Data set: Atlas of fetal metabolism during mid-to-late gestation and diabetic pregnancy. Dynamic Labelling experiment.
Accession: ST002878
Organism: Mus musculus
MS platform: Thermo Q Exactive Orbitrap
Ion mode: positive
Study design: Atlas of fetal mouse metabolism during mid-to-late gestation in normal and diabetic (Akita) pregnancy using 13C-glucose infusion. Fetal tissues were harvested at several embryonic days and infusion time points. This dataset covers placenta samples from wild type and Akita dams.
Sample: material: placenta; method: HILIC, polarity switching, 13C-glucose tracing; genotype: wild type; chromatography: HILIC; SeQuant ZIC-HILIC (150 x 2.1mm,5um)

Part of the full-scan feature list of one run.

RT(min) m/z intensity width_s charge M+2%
21.68 153.102 5.2e3 311 - -
21.68 179.106 2.9e3 88 - -
21.74 212.084 5.7e4 326 - -
21.74 162.045 1.1e4 223 - -
21.74 112.076 8.0e3 88 - -
21.74 242.157 5.8e3 291 - -
21.74 177.127 3.8e3 49 - -
21.74 282.924 3.4e3 79 - -
21.74 194.136 3.0e3 72 - -
21.79 163.029 3.4e4 315 - -
21.79 139.029 1.4e4 229 - -
21.79 278.940 4.8e3 305 - -
21.79 418.891 3.7e3 95 - -
21.79 195.083 2.7e3 39 - -
21.85 175.000 4.2e3 298 - -
21.85 188.128 4.1e3 39 - -
21.85 213.109 4.0e3 154 - -
21.85 282.278 3.7e3 36 - -
21.85 195.113 3.4e3 66 - -
21.85 224.127 3.3e3 39 - -
21.85 452.320 2.9e3 62 - -
21.85 159.076 2.6e3 43 - -
21.90 212.080 1.9e4 23 - -
21.90 212.112 1.1e4 154 - -
21.90 78.013 1.0e4 255 - -
21.90 122.003 8.1e3 219 - -
21.90 156.974 6.9e3 282 - -
21.90 156.042 3.4e3 127 - -
21.90 206.066 3.4e3 75 - -
21.90 216.094 3.3e3 121 - -
21.90 213.123 3.2e3 26 - -
21.96 196.080 1.4e4 339 - -
21.96 256.933 1.3e4 378 - -
21.96 252.048 1.2e4 473 - -
21.96 188.024 8.7e3 203 - -
21.96 178.968 7.6e3 252 - -
21.96 141.065 6.4e3 364 - -
21.96 215.102 6.3e3 183 - -
21.96 234.088 5.1e3 42 - -
21.96 141.102 5.0e3 368 - -
21.96 171.101 4.0e3 56 - -
21.96 262.143 3.7e3 285 - -
21.96 232.117 2.8e3 30 - -
21.96 223.095 2.6e3 26 - -
22.01 196.966 2.7e4 375 - -
22.01 219.982 1.7e4 421 - -
22.01 338.894 8.2e3 312 - -
22.01 690.794 7.0e3 345 - -
22.01 185.117 4.4e3 576 - -
22.01 140.081 3.8e3 170 - -
22.01 354.209 3.7e3 118 - -
22.01 195.138 3.4e3 23 - -
22.01 182.117 3.1e3 66 - -
22.07 275.943 7.8e3 348 - -
22.07 198.996 3.7e3 105 - -
22.07 151.075 2.9e3 118 - -
22.07 97.008 2.8e3 26 - -
22.12 199.980 9.4e3 259 - -
22.12 112.075 8.0e3 16 - -
22.12 98.060 7.7e3 328 - -
22.12 195.982 4.6e3 308 - -
22.12 393.904 4.1e3 160 - -
22.12 198.123 3.6e3 421 - -
22.12 209.154 3.3e3 29 - -
22.12 105.070 3.2e3 20 - -
22.12 774.775 2.9e3 33 - -
22.12 140.959 2.2e3 33 - -
22.18 153.065 4.8e3 338 - -
22.18 225.123 4.4e3 378 - -
22.18 126.053 4.0e3 49 - -
22.18 184.096 3.6e3 46 - -
22.18 439.840 2.7e3 62 - -
22.23 212.085 5.4e4 193 - -
22.23 241.154 4.2e4 526 - -
22.23 136.061 3.7e4 206 - -
22.23 160.966 5.0e3 108 - -
22.23 95.040 4.9e3 167 - -
22.23 217.006 4.8e3 209 - -
22.23 353.919 4.3e3 13 - -
22.23 139.086 4.2e3 429 - -
22.23 229.106 3.4e3 29 - -
22.23 482.845 3.1e3 23 - -
22.23 156.065 2.7e3 29 - -
22.23 110.096 2.6e3 29 - -
22.28 102.013 6.6e4 16 - -
22.28 212.103 4.7e4 183 - -
22.28 212.108 2.2e4 291 - -
22.28 96.024 1.7e4 282 - -
22.28 585.988 6.0e3 385 - -
22.28 137.025 4.2e3 526 - -
22.28 294.055 3.4e3 29 - -
22.28 129.127 3.0e3 36 - -
22.28 240.170 3.0e3 23 - -
22.34 296.925 6.0e4 442 - -
22.34 200.950 1.0e4 232 - -
22.34 278.927 9.4e3 108 - -
22.34 87.056 7.2e3 262 - -
22.34 212.115 6.1e3 49 - -
22.34 152.070 4.5e3 160 - -
22.34 201.112 3.3e3 13 - -
